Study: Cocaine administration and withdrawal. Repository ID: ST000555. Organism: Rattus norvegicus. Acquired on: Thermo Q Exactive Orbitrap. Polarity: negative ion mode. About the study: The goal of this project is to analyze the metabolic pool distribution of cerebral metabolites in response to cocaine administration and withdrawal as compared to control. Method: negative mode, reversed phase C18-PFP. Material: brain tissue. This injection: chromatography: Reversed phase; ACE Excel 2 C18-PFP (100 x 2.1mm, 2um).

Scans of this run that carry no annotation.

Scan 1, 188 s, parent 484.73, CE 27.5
    Product m/z  norm. int. (%)
         242.08             100
         224.99               4

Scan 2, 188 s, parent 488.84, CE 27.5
    Product m/z  norm. int. (%)
         243.93             100
         245.07              22
         242.99              22
         242.02              22
         226.95               6

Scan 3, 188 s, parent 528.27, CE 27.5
    Product m/z  norm. int. (%)
         366.13             100
         334.17              30
         367.15              17
         300.19               9
         335.14               6
         508.84               6
         510.15               4
         390.06               3
         358.24               3
         301.19               2

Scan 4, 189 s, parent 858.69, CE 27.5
    Product m/z  norm. int. (%)
         747.65             100
         748.59              15

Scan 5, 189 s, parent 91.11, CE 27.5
    Product m/z  norm. int. (%)
          91.02             100
          70.92               6
          58.96               5
          88.95               4

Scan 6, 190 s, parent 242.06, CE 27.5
    Product m/z  norm. int. (%)
         224.92             100
         225.93               9
         223.03               3
         198.13               2
         197.17               2

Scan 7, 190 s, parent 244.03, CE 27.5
    Product m/z  norm. int. (%)
         226.89             100
         226.04              16
         227.93              12
         199.00               6
         200.11               4
         201.09               3
         225.07               3

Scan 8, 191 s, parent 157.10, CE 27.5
    Product m/z  norm. int. (%)
         157.08             100
         113.05              10
         138.99               4
         128.15               2
          84.95               2
         126.41               1
         112.13               1
          99.16               1
         125.14               1
         129.13               1

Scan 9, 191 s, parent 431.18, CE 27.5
    Product m/z  norm. int. (%)
         351.10             100
         319.15              84
         349.19              51
         275.18              18
         352.24              17
         350.23              16
         305.17              15
         320.12              11
         413.17               9
         241.31               6

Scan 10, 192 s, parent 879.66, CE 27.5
    Product m/z  norm. int. (%)
         772.23             100
         861.71              48
         870.65              48
         773.17              31
         862.44              21
         789.61              20
         797.32              13
         798.25              12
         799.14              12
         788.64              12

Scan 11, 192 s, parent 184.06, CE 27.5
    Product m/z  norm. int. (%)
         139.04             100
         164.95              86
          89.00              48
         125.02              21
         167.03              19
         165.94              18
         139.94              16
         109.01              16
         101.11              14
         140.78              12

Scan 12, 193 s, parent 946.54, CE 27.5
    Product m/z  norm. int. (%)
         916.49             100
         917.42              46
         928.35              31
         482.30              20
         929.41              13
         914.79               6
         898.37               6
         483.34               5
         899.47               4
         926.69               2

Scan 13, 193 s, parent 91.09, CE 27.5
    Product m/z  norm. int. (%)
          90.90             100
          70.96               8
          59.02               6
          89.00               2
          60.94               1

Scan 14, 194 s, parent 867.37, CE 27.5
    Product m/z  norm. int. (%)
         845.30             100
         803.24              86
         793.77              53
         802.48              53
         794.53              24
         804.09              17
         496.35              17
         846.12              16
         858.74              15
         849.43              14

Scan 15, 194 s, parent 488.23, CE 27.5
    Product m/z  norm. int. (%)
         408.17             100
         409.31              21
         406.24              14
         376.27               9
         265.17               7
         471.10               3
         470.20               3
         377.10               2

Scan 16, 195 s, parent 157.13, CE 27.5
    Product m/z  norm. int. (%)
         157.10             100
         112.89               8
         139.12               3
         127.83               2
         110.77               1
          95.18               1
          99.01               1
         137.85               1
         128.91               1
          87.07               1

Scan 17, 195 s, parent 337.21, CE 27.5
    Product m/z  norm. int. (%)
         293.12             100
         294.21              16

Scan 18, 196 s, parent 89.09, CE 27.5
    Product m/z  norm. int. (%)
          88.87             100
          59.02               1

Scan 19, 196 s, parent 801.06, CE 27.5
    Product m/z  norm. int. (%)
         690.15             100
         691.02               7
         681.08               2

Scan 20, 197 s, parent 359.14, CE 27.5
    Product m/z  norm. int. (%)
         315.08             100
         316.13              20
         313.02               6
         341.10               3

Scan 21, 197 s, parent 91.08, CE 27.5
    Product m/z  norm. int. (%)
          90.91             100
          58.97               6
          89.07               6
          70.94               5
          75.00               1

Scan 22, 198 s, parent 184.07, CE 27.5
    Product m/z  norm. int. (%)
         139.12             100
         165.10              73
          89.01              31
         100.93              29
         109.22              20
         140.09              15
         124.78              15
         166.05              14
          69.03              14
          96.87              10

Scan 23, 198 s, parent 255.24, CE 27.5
    Product m/z  norm. int. (%)
         211.06             100
         237.23              43
         255.07              28
         236.41              27
         180.17              23
         210.22              17
         212.19              13
         131.15              12
          74.09               9
         192.99               8

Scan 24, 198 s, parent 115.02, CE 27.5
    Product m/z  norm. int. (%)
         115.04             100
          70.96               5
          96.99               1

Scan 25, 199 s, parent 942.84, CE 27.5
    Product m/z  norm. int. (%)
         539.26             100
         637.22              97
         925.62              79
         924.80              79
         619.23              30
         540.38              29
         865.91              25
         638.26              23
         923.83              21
         920.03              19

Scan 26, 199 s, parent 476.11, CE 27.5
    Product m/z  norm. int. (%)
         281.02             100
         194.18               3
         282.22               2

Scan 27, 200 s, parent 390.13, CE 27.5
    Product m/z  norm. int. (%)
         303.10             100
         367.69              95
         329.99              67
         243.16              36
         368.29              31
         372.26              24
         304.06              21
         331.11              16
         345.26              16
         328.12              14

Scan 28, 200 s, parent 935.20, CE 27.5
    Product m/z  norm. int. (%)
         539.22             100
         637.30              94
         619.16              64
         917.16              59
         926.11              52
         918.09              42
         540.36              39
         771.39              30
         638.19              24
         903.01              21

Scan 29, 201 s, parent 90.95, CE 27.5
    Product m/z  norm. int. (%)
          91.02             100
          70.94               7
          59.03               5
          88.99               4

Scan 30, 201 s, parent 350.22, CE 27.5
    Product m/z  norm. int. (%)
         263.07             100
         245.15              22
         211.06              12
         332.27               3
